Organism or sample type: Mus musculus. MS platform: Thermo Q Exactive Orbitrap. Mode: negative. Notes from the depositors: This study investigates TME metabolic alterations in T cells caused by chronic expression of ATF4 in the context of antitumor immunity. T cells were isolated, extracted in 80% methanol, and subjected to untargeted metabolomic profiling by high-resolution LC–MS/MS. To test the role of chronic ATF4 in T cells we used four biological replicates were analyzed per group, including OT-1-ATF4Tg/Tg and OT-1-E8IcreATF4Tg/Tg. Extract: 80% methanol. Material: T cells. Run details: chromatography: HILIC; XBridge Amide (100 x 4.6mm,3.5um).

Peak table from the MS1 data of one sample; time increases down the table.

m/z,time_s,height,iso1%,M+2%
358.9798,408,1.7e5,-,-
382.4859,408,1.6e5,-,-
436.4878,408,1.5e5,-,-
490.4891,408,1.5e5,-,-
381.4874,408,1.5e5,-,-
353.9872,408,1.4e5,-,-
491.4871,408,1.2e5,-,-
252.9733,408,1.2e5,-,-
496.9929,408,1.2e5,-,-
410.9847,408,1.1e5,-,-
445.3216,408,1.1e5,-,-
492.4860,408,8.9e4,43,23
135.0122,408,8.6e4,-,-
444.6553,408,8.5e4,-,-
836.0134,408,8.5e4,-,-
426.3226,408,8.4e4,-,-
385.4813,408,8.2e4,-,-
838.0131,408,8.0e4,-,-
152.0119,408,7.9e4,-,-
326.4872,408,7.6e4,-,-
513.9949,408,7.2e4,-,-
516.6565,408,7.2e4,117,-
446.6528,408,6.8e4,-,-
479.9914,408,6.0e4,-,-
185.0568,408,5.8e4,-,-
333.4769,408,5.8e4,-,-
515.3264,408,5.5e4,-,-
176.0465,408,5.4e4,-,-
519.9861,408,5.1e4,-,-
126.0043,408,4.9e4,-,-
481.9871,408,4.9e4,-,-
359.9786,408,4.8e4,-,-
180.0433,408,4.7e4,-,-
597.4945,408,4.7e4,-,-
459.9935,408,4.7e4,-,-
595.4979,408,4.6e4,-,-
412.9815,408,4.6e4,-,-
697.9993,408,4.3e4,-,-
411.3174,408,4.1e4,-,-
329.9814,408,3.8e4,-,-
161.0820,408,3.7e4,-,-
730.6714,408,3.6e4,-,-
567.9988,408,3.6e4,-,-
479.3250,408,3.5e4,-,-
765.3425,408,3.4e4,-,-
486.4950,408,3.3e4,-,-
692.0077,408,3.2e4,-,-
570.9928,408,3.1e4,-,-
360.9769,408,2.9e4,-,-
143.9701,408,2.5e4,-,-
106.9227,409,4.2e5,-,-
128.0305,409,3.0e5,-,-
199.9702,409,2.7e5,-,-
695.3361,409,1.1e5,-,-
426.9880,409,1.0e5,-,-
693.3380,409,9.2e4,-,-
288.7782,409,8.1e4,-,-
186.0353,409,7.9e4,-,-
128.0502,409,7.7e4,-,-
428.9847,409,7.3e4,-,-
552.6582,409,6.3e4,-,-
128.0243,409,5.9e4,-,-
128.0451,409,5.1e4,-,-
641.6649,409,4.8e4,-,-
169.0451,409,4.8e4,-,-
180.9466,409,4.5e4,-,-
544.4901,409,4.4e4,-,-
659.9999,409,4.3e4,-,-
836.6822,409,4.3e4,-,-
216.9053,409,4.2e4,-,-
152.0485,409,4.1e4,-,-
835.3476,409,3.5e4,-,-
70.9481,409,3.4e4,-,-
126.9361,409,3.4e4,-,-
169.9917,409,3.3e4,-,-
433.4919,409,3.2e4,-,-
413.9802,409,3.2e4,-,-
226.0487,409,2.7e4,-,-
462.3229,409,2.6e4,-,-
183.0066,409,2.3e4,-,-
462.9892,411,4.7e5,-,-
355.9845,411,4.2e5,-,-
303.9796,411,4.1e5,-,-
108.9197,411,4.1e5,-,-
250.9762,411,3.5e5,-,-
246.9821,411,3.4e5,-,-
327.4857,411,2.6e5,-,-
91.9669,411,2.5e5,-,-
460.9922,411,2.4e5,-,-
498.9901,411,2.4e5,-,-
299.9855,411,2.2e5,-,-
127.9435,411,2.0e5,-,-
305.9765,411,2.0e5,-,-
461.9905,411,2.0e5,-,-
497.6584,411,1.9e5,-,-
515.9921,411,1.8e5,47,82
163.0401,411,1.7e5,-,-
411.9832,411,1.4e5,-,-
166.0640,411,1.4e5,-,-
110.9168,411,1.3e5,-,-
435.4887,411,1.3e5,-,-
500.9870,411,1.3e5,-,-
384.4830,411,1.2e5,-,-
428.3201,411,1.1e5,-,-
434.4901,411,1.1e5,-,-
438.4845,411,8.9e4,40,-
110.9854,411,8.1e4,-,-
261.0645,411,7.9e4,-,-
553.3246,411,7.3e4,-,-
501.6526,411,7.0e4,-,-
176.9526,411,6.9e4,-,-
277.0959,411,6.8e4,-,-
694.0061,411,6.7e4,-,-
487.4937,411,6.4e4,-,-
228.1239,411,6.1e4,-,-
406.9908,411,6.0e4,-,-
137.9965,411,5.6e4,-,-
213.0170,411,5.5e4,-,-
480.6561,411,5.4e4,-,-
168.0611,411,5.0e4,-,-
785.6734,411,5.0e4,-,-
307.9738,411,4.9e4,-,-
279.0390,411,4.8e4,-,-
443.9903,411,4.7e4,-,-
783.0108,411,4.6e4,-,-
302.0660,411,4.6e4,-,-
542.4931,411,4.5e4,-,-
598.4935,411,4.4e4,-,-
783.6766,411,4.4e4,-,-
838.6777,411,4.3e4,-,-
622.0010,411,4.3e4,-,-
129.0138,411,4.1e4,-,-
408.6552,411,3.9e4,-,-
623.9989,411,3.4e4,-,-
129.9403,411,3.4e4,-,-
802.6746,411,3.2e4,-,-
185.0044,411,3.1e4,-,-
801.3446,411,3.1e4,-,-
226.0913,411,3.0e4,-,-
132.8679,411,2.8e4,-,-
152.9959,411,2.8e4,-,-
139.9935,411,2.5e4,-,-
128.9330,411,2.3e4,-,-
227.1036,413,2.3e5,-,-
184.0382,413,2.3e5,-,-
165.0226,413,1.2e5,-,-
696.0019,413,1.2e5,-,-
146.9670,413,1.1e5,-,-
208.0746,413,1.0e5,-,-
445.9867,413,8.8e4,-,-
200.0481,413,8.7e4,-,-
514.9932,413,8.0e4,-,-
133.0141,413,8.0e4,-,-
263.0802,413,7.7e4,-,-
197.0222,413,7.2e4,-,-
103.0036,413,6.7e4,-,-
840.0089,413,6.1e4,-,-
697.3340,413,6.1e4,-,-
596.4963,413,6.0e4,-,-
551.3270,413,5.8e4,-,-
178.0278,413,5.7e4,-,-
263.1166,413,5.6e4,-,-
275.4808,413,5.5e4,-,-
837.3480,413,5.2e4,-,-
429.6508,413,4.7e4,-,-
300.9836,413,4.1e4,-,-
235.0490,413,3.9e4,-,-
88.9883,413,3.8e4,-,-
285.0897,413,3.3e4,-,-
196.0381,413,3.0e4,-,-
112.9825,413,2.9e4,-,-
200.9316,413,2.6e4,-,-
188.0563,413,2.6e4,-,-
119.0236,413,2.4e4,-,-
128.0307,415,3.8e5,-,-
171.0410,415,7.7e4,-,-
82.9722,415,6.2e4,-,-
128.0740,416,1.4e5,-,-
127.8847,416,1.4e5,-,-
158.0458,416,8.7e4,-,-
139.0149,416,4.7e4,-,-
295.0855,416,2.7e4,-,-
161.0648,416,2.5e4,-,-
199.0192,416,2.5e4,-,-
195.0773,416,2.4e4,-,-
112.8959,418,1.3e5,-,-
164.0353,418,8.7e4,-,-
144.8695,418,7.7e4,-,-
152.9365,418,4.6e4,-,-
112.0039,418,4.5e4,-,-
132.9541,418,4.2e4,-,-
215.1036,418,4.2e4,-,-
148.8637,418,2.8e4,-,-
92.9280,420,4.4e5,-,-
88.0043,420,4.3e5,-,-
157.0366,420,4.3e5,-,-
94.9251,420,3.0e5,-,-
192.0666,420,2.9e5,-,-
199.0723,420,2.5e5,11,-
151.0400,420,2.4e5,-,-
